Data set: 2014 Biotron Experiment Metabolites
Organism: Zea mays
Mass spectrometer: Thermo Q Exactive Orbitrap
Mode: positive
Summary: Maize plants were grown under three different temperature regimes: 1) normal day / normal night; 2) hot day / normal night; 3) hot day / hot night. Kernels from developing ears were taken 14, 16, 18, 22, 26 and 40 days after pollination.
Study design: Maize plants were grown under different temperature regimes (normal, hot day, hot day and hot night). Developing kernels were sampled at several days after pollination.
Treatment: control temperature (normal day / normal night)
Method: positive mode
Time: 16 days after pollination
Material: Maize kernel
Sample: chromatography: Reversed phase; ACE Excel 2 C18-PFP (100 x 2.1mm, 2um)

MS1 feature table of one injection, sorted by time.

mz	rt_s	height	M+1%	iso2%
172.5202	481	6.1e5	16	-
162.0553	481	3.9e5	-	-
190.0502	481	3.5e5	-	-
156.5456	481	2.7e5	34	-
173.5398	481	2.0e5	-	-
144.0204	481	1.7e5	-	-
287.0343	481	1.4e5	-	-
252.0247	481	1.2e5	-	-
220.5840	481	8.8e4	-	-
211.1328	481	8.4e4	-	-
227.0236	481	8.1e4	-	-
270.0360	481	6.6e4	-	-
272.0315	481	6.3e4	-	-
153.0263	481	6.2e4	-	-
74.5313	481	5.0e4	-	-
123.0410	482	2.2e5	-	-
247.5465	482	1.2e5	-	-
166.5306	482	6.6e4	-	-
216.1388	483	4.0e5	14	-
83.5177	483	1.9e5	-	-
94.5463	484	4.5e5	-	-
90.0092	484	1.0e5	-	-
72.0817	484	4.2e5	-	-
156.0426	484	3.4e5	-	-
283.1520	484	1.3e5	-	-
234.9571	484	7.9e4	-	-
166.0034	484	7.8e4	-	-
127.0756	484	6.3e4	-	-
183.1018	484	6.0e4	-	-
90.5073	485	2.2e5	-	-
481.2636	485	1.5e5	-	-
476.3063	485	1.5e5	-	-
82.0200	485	1.2e5	-	-
174.9994	485	1.2e5	-	-
131.1627	485	8.9e4	-	-
204.0248	485	7.0e4	-	-
163.4913	485	5.7e4	-	-
103.0509	486	2.5e5	-	-
153.0911	486	9.8e4	-	-
187.0968	486	5.0e4	-	-
